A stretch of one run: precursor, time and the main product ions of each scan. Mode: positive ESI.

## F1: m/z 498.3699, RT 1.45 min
**STRONG, 40-100%** 184.0738,185.0758
**MEDIUM, 10-40%** 186.0786
**WEAK, 0-10%** 480.3369,125.0009,86.0999

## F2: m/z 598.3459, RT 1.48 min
**STRONG, 40-100%** 598.3504,184.0738
**WEAK, 0-10%** 557.3491,538.2185,581.1841,542.1577,537.1841,538.2621

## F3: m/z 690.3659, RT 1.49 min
**STRONG, 40-100%** 496.3414,184.0738
**MEDIUM, 10-40%** 690.3704
**WEAK, 0-10%** 478.3325,630.1951

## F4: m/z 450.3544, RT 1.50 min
**STRONG, 40-100%** 450.3563
**MEDIUM, 10-40%** 349.1747,433.3378
**WEAK, 0-10%** 432.1791,391.2782,433.1738,85.0308,367.1899,433.1489

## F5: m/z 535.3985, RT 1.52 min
**STRONG, 40-100%** 535.3939,476.2275,475.1685
**MEDIUM, 10-40%** 339.2512,475.2191,195.0361,400.7197,317.1856,162.9581
**WEAK, 0-10%** 533.5934,517.3934,163.9597,162.9462,104.1075

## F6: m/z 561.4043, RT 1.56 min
**STRONG, 40-100%** 544.2119,502.2500
**MEDIUM, 10-40%** 479.1624,501.0240,367.2041,543.4327,161.9926,544.1887,225.0558,488.1558,485.2740,337.2425
**WEAK, 0-10%** 544.2436,337.2127

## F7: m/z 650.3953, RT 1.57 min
**STRONG, 40-100%** 184.0731
**MEDIUM, 10-40%** 547.1642,104.1082,547.2028,568.3433,509.2479,517.1599
**WEAK, 0-10%** 590.2153,487.2072,590.2684,509.2765

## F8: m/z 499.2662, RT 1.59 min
**STRONG, 40-100%** 184.0739,457.1537,185.0740,186.0790
**MEDIUM, 10-40%** 125.0008,250.9885,104.1074,313.2788,184.0890
**WEAK, 0-10%** 480.3277,481.3547,186.0951,366.0273,166.0649

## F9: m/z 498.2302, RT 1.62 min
**STRONG, 40-100%** 184.0734,480.3358
**MEDIUM, 10-40%** 185.0772,186.0786,104.1085,479.3288
**WEAK, 0-10%** 87.0999,125.0008,105.1105,421.2632,86.1001,166.0640

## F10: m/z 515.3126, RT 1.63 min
**STRONG, 40-100%** 515.3126
**MEDIUM, 10-40%** 478.3308,104.1084
**WEAK, 0-10%** 313.2758,485.7803,478.2666,431.1884,162.9466,240.1004,419.1907,419.2512,449.2034,260.9258,86.0982

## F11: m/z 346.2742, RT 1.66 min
**STRONG, 40-100%** 346.2776,302.0317
**MEDIUM, 10-40%** 284.0174
**WEAK, 0-10%** 285.9990,172.9852,145.1032,97.0755

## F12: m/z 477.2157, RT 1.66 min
**STRONG, 40-100%** 435.1708,229.0017
**MEDIUM, 10-40%** 477.2126,183.0408,379.1049,165.0305
**WEAK, 0-10%** 147.0211,117.0126,215.0807,271.0443,379.1266

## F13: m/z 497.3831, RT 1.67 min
**STRONG, 40-100%** 184.0733,479.3329
**MEDIUM, 10-40%** 185.0764,104.1084
**WEAK, 0-10%** 124.9999,105.1112,314.2759,86.0989,495.7764

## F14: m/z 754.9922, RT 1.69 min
**STRONG, 40-100%** 754.9913
**MEDIUM, 10-40%** 518.3148
**WEAK, 0-10%** 496.3492,184.0721,104.1062,516.8149,516.3107,386.0629,478.3360,494.7662,478.3164,696.9355,496.3253,459.2426

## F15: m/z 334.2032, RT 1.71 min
**STRONG, 40-100%** 293.1796
**MEDIUM, 10-40%** 232.9835,293.0041
**WEAK, 0-10%** 311.1896,146.8727,148.8891

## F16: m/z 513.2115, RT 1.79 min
**STRONG, 40-100%** 457.1517
**MEDIUM, 10-40%** 513.2154,250.9818
**WEAK, 0-10%** 393.1872

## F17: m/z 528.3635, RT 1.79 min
**STRONG, 40-100%** 528.3624,469.2922
**WEAK, 0-10%** 104.1101,425.2633,487.2054,427.0197,339.2927,451.2808,161.0197,469.2547

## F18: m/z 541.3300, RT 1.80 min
**STRONG, 40-100%** 541.3311
**MEDIUM, 10-40%** 500.2071,504.3478,457.2070,499.0866,104.1105
**WEAK, 0-10%** 511.7840,501.2315,539.6332,184.0733,457.1506,339.3013

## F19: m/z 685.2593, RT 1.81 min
**STRONG, 40-100%** 195.0366,685.2620
**MEDIUM, 10-40%** 116.9683

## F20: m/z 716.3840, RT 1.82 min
**STRONG, 40-100%** 522.3553
**MEDIUM, 10-40%** 716.3876,184.0740
**WEAK, 0-10%** 504.3490

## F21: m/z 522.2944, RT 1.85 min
**STRONG, 40-100%** 184.0733
**MEDIUM, 10-40%** 504.3456,104.1076
**WEAK, 0-10%** 125.0008,520.7025,339.2907

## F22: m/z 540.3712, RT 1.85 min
**STRONG, 40-100%** 540.3666,499.1994
**MEDIUM, 10-40%** 184.0734,480.1711
**WEAK, 0-10%** 437.2267,499.2463,457.1565,439.1771,104.1080,258.1125,522.3571,125.0012,439.1638,104.1129

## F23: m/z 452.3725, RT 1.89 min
**STRONG, 40-100%** 452.3735,435.1700,229.0021
**MEDIUM, 10-40%** 183.0408,59.0644
**WEAK, 0-10%** 147.0222,279.2277,389.3586,379.1197,435.2952,435.3423,165.0282

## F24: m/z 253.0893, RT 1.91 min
**STRONG, 40-100%** 195.0357,116.9683,59.0642
**WEAK, 0-10%** 253.0872,134.9767

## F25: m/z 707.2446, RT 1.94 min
**STRONG, 40-100%** 457.1510,707.2464,513.2134
**MEDIUM, 10-40%** 427.0114
**WEAK, 0-10%** 217.0179

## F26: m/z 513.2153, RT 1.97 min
**STRONG, 40-100%** 457.1502,513.2174
**WEAK, 0-10%** 232.9841

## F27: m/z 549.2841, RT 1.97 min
**STRONG, 40-100%** 549.2916
**MEDIUM, 10-40%** 59.0647,490.2379
**WEAK, 0-10%** 184.0732,413.2773,185.0758,104.1098,435.1705,229.0013,105.1124,493.2932,531.3762

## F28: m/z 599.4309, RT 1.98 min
**STRONG, 40-100%** 319.1939,599.4368
**MEDIUM, 10-40%** 492.3443
**WEAK, 0-10%** 319.2218,219.1755,470.2330,163.1116,458.7611,434.2558

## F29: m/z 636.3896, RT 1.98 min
**STRONG, 40-100%** 184.0722
**MEDIUM, 10-40%** 618.0010,441.9890

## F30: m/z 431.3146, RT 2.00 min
**STRONG, 40-100%** 237.0825,431.3111,195.0359
**MEDIUM, 10-40%** 116.9680
**WEAK, 0-10%** 371.0655

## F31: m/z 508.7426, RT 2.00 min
**STRONG, 40-100%** 104.1081,184.0712
**MEDIUM, 10-40%** 184.0766,100.1186,85.1067,166.0592,427.3846

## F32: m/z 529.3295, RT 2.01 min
**STRONG, 40-100%** 529.3275
**MEDIUM, 10-40%** 184.0737,492.3422,327.2931,104.1082,499.7936
**WEAK, 0-10%** 492.2712,125.0004,445.2094,309.2057,492.3683,473.1224,510.3584,166.0628

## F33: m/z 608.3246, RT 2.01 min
**STRONG, 40-100%** 608.3223
**MEDIUM, 10-40%** 492.2763,548.3020
**WEAK, 0-10%** 104.1084,433.2021,445.2034,489.2260,162.9474,606.3952,463.2096,309.2101,429.2165,184.0769,236.9829

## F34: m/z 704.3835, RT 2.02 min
**STRONG, 40-100%** 510.3544
**MEDIUM, 10-40%** 704.3831,184.0728
**WEAK, 0-10%** 492.3417

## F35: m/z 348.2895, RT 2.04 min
**STRONG, 40-100%** 307.1936,348.2871
**WEAK, 0-10%** 313.2822,211.0755

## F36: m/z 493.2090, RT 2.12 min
**STRONG, 40-100%** 433.1544,377.0913
**MEDIUM, 10-40%** 335.1792,321.0289,279.1163,223.0514
**WEAK, 0-10%** 271.2056,215.1444

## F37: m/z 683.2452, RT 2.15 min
**STRONG, 40-100%** 195.0362,683.2459
**MEDIUM, 10-40%** 116.9680

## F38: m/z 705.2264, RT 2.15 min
**STRONG, 40-100%** 705.2303,511.1983,217.0178
**MEDIUM, 10-40%** 455.1382

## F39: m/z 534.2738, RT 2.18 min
**STRONG, 40-100%** 433.1548,534.2734
**MEDIUM, 10-40%** 377.0916
**WEAK, 0-10%** 489.2180,321.0270,244.9990

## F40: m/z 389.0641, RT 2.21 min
**STRONG, 40-100%** 195.0363
**MEDIUM, 10-40%** 116.9681,371.0549
**WEAK, 0-10%** 389.0690,134.9789

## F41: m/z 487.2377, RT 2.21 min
**STRONG, 40-100%** 427.0103
**MEDIUM, 10-40%** 324.9082,232.9862,487.2347,281.0703
**WEAK, 0-10%** 250.9872,445.0399,445.0180,235.1114,217.1032,146.8713

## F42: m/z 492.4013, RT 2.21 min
**STRONG, 40-100%** 159.0287,439.3656,141.0197,251.2041,397.1010,379.1016
**MEDIUM, 10-40%** 475.3806,163.1102,411.0958,95.0164
**WEAK, 0-10%** 195.0365

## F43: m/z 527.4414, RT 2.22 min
**STRONG, 40-100%** 457.1518
**MEDIUM, 10-40%** 184.0732,185.0782,186.0769
**WEAK, 0-10%** 527.4420,509.3689

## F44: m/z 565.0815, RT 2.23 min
**STRONG, 40-100%** 371.0517,329.0109,195.0375
**MEDIUM, 10-40%** 371.0710,116.9685,353.0369
**WEAK, 0-10%** 184.0705,311.0016

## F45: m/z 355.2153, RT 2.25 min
**STRONG, 40-100%** 295.1942
**MEDIUM, 10-40%** 355.2187,313.2091
**WEAK, 0-10%** 296.1961

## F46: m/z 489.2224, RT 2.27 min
**STRONG, 40-100%** 489.2238,232.9832
**MEDIUM, 10-40%** 148.8896,294.9933,250.9902
**WEAK, 0-10%** 146.8722,377.1024

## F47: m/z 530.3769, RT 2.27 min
**STRONG, 40-100%** 489.2235,530.3768
**MEDIUM, 10-40%** 232.9835,471.3005

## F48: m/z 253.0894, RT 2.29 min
**STRONG, 40-100%** 195.0358,116.9684,59.0633
**WEAK, 0-10%** 253.0910,134.9782

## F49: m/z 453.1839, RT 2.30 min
**STRONG, 40-100%** 453.1819,259.0660
**MEDIUM, 10-40%** 217.0324
**WEAK, 0-10%** 217.0233,393.1047

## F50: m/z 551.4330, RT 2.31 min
**STRONG, 40-100%** 295.1959,491.2267,551.4307,184.0717
**MEDIUM, 10-40%** 510.2069,509.2419,232.9828,491.2606,449.1513
**WEAK, 0-10%** 431.1148,313.2030

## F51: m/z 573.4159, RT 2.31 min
**STRONG, 40-100%** 573.4233
**MEDIUM, 10-40%** 453.1819,195.0362,513.2447,453.2081
**WEAK, 0-10%** 513.2032,555.1829,555.4388,116.9731,513.3295,256.9683,471.2048,309.2202,514.2982

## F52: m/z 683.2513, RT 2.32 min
**STRONG, 40-100%** 683.2504,427.0115
**MEDIUM, 10-40%** 445.0197
**WEAK, 0-10%** 232.9860,324.9070,554.8542,554.8311

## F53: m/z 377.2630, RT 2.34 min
**STRONG, 40-100%** 295.1948
**MEDIUM, 10-40%** 256.9653,313.2065
**WEAK, 0-10%** 336.2193

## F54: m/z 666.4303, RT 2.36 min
**STRONG, 40-100%** 666.4334,184.0742
**WEAK, 0-10%** 562.3153,546.3488,562.3358,487.3238,506.3566,562.3588

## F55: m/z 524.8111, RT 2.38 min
**STRONG, 40-100%** 184.0736
**MEDIUM, 10-40%** 506.3612,104.1083
**WEAK, 0-10%** 125.0005,341.3058,86.0984

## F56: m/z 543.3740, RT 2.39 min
**STRONG, 40-100%** 506.3611,104.1080
**MEDIUM, 10-40%** 513.8087,341.3045,459.2179,506.2934,162.9462,541.6264,447.2866,323.2263,447.2229,184.0719
**WEAK, 0-10%** 503.2424,240.1013

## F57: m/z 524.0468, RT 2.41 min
**STRONG, 40-100%** 506.3637,184.0748
**MEDIUM, 10-40%** 104.1080,341.3091
**WEAK, 0-10%** 258.1087,125.0008,447.2895

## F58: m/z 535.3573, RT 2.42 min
**STRONG, 40-100%** 535.3548
**MEDIUM, 10-40%** 506.3582,490.3244
**WEAK, 0-10%** 494.1774,443.2547,104.1080,526.3494,341.3051,505.8194,195.0352,356.2017,524.3632,365.2083,431.2322

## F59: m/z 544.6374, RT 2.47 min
**STRONG, 40-100%** 485.2664,104.1085,507.3621
**MEDIUM, 10-40%** 507.2885,343.3054,506.3609,514.8120,506.3096,184.0730,503.3020,339.2779,485.3248,460.2245,342.3130

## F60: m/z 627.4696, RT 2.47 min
**STRONG, 40-100%** 627.4711
**MEDIUM, 10-40%** 104.1080
**WEAK, 0-10%** 193.0079,433.0222,219.1743,567.3286,625.4929,586.3778

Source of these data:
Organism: Homo sapiens
Method: QTOF positive mode
Material: plasma
Project: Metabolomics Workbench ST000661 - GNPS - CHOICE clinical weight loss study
